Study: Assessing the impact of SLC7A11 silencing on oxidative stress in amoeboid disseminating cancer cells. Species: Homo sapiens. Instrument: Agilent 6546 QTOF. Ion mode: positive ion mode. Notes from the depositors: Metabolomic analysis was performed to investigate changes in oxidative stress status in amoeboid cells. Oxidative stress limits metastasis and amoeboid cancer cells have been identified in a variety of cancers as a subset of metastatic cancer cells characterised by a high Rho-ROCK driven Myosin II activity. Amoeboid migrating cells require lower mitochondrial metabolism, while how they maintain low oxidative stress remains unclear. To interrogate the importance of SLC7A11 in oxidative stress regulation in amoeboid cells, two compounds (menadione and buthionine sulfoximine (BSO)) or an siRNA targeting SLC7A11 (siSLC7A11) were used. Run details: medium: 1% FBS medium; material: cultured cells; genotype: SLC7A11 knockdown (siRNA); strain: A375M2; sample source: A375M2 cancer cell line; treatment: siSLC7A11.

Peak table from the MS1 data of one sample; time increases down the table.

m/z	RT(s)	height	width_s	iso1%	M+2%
522.350	892	5.8e3	46	34	-
453.207	893	8.0e3	5	-	-
279.154	893	7.8e3	8	-	-
301.282	895	1.8e4	6	23	-
240.230	895	1.5e4	5	-	-
320.329	895	6.4e3	7	-	-
610.803	895	5.6e3	68	-	-
340.279	898	1.6e4	5	-	-
214.926	898	1.1e4	16	-	-
295.066	898	9.4e3	6	-	-
240.134	899	1.3e4	5	-	-
230.245	899	1.1e4	5	-	-
539.149	899	1.0e4	6	29	-
218.151	899	6.8e3	6	-	-
320.849	899	5.5e3	160	-	-
255.112	900	5.9e3	7	-	-
475.321	900	5.8e3	119	-	-
431.194	900	5.6e3	4	-	-
362.323	903	1.7e4	5	-	-
384.305	903	1.1e4	5	-	-
339.344	903	6.1e3	8	-	-
285.288	904	1.1e4	6	-	-
186.220	904	9.7e3	6	-	-
261.108	904	9.5e3	8	-	-
238.251	904	6.3e3	6	-	-
269.293	904	6.0e3	7	-	-
250.223	905	9.6e3	10	-	-
252.267	905	6.9e3	6	-	-
266.282	905	6.4e3	8	-	-
326.314	906	8.7e3	5	-	-
548.336	906	8.4e3	12	27	-
268.298	906	7.9e3	6	-	-
397.339	907	1.3e4	6	21	-
331.247	908	2.2e4	5	34	-
343.293	908	1.9e4	5	21	-
240.230	908	1.2e4	6	21	-
288.287	909	1.2e4	5	-	-
519.145	909	7.1e3	5	-	-
244.262	912	6.8e3	6	-	-
246.126	913	7.7e3	5	-	-
323.304	914	7.2e3	5	-	-
110.008	914	5.8e3	108	-	-
359.237	915	6.2e3	8	-	-
339.175	915	5.9e3	6	-	-
501.385	916	7.6e3	7	-	-
317.150	916	6.0e3	6	-	-
339.133	917	6.4e3	6	-	-
250.176	919	1.5e4	11	17	-
353.386	919	7.4e3	9	32	-
485.232	922	8.9e3	8	35	-
773.268	923	8.3e3	7	58	-
353.314	923	6.2e3	5	-	-
441.206	924	2.4e4	6	21	-
200.236	924	1.2e4	6	22	-
414.329	925	1.5e4	5	26	-
254.245	925	5.6e3	5	-	-
227.123	926	2.0e4	6	-	-
202.923	926	1.1e4	313	-	-
501.386	927	2.3e4	6	34	-
471.216	927	1.1e4	20	33	-
353.154	927	5.7e3	6	-	-
435.151	928	1.1e4	11	33	-
211.142	928	7.3e3	5	-	-
332.328	929	8.2e3	10	31	-
554.387	929	5.7e3	12	-	-
394.851	929	5.2e3	129	-	-
301.073	930	1.5e4	6	24	-
279.091	930	6.2e3	5	-	-
320.202	931	1.6e4	5	25	-
311.303	931	9.3e3	6	26	-
616.171	931	8.9e3	9	43	-
318.277	931	6.5e3	5	-	-
263.234	931	5.5e3	35	-	-
426.160	933	6.2e3	6	-	-
654.764	933	5.7e3	38	-	-
585.400	934	2.4e4	10	36	-
441.206	936	8.2e3	6	-	-
304.885	937	7.7e3	197	-	-
214.926	938	8.5e3	24	-	-
475.389	938	6.7e3	5	-	-
326.867	938	6.2e3	147	-	-
367.134	942	6.5e3	8	-	-
274.096	942	5.4e3	5	-	-
244.262	944	8.0e3	6	-	-
381.186	948	1.2e4	8	24	-
295.090	948	5.9e3	6	-	-
228.267	950	1.6e4	6	21	-
387.318	950	1.1e4	6	-	-
228.242	951	1.2e4	5	-	-
273.102	952	9.0e3	7	-	-
220.933	953	1.8e4	331	-	-
280.261	953	1.0e4	5	32	-
315.298	954	1.3e4	5	34	-
339.384	955	7.2e3	8	-	-
391.206	955	6.3e3	6	-	-
611.242	955	5.6e3	7	54	-
225.194	957	5.9e3	6	-	-
773.268	957	5.4e3	9	54	-
467.155	958	1.1e4	6	30	-
270.277	958	9.1e3	6	-	-
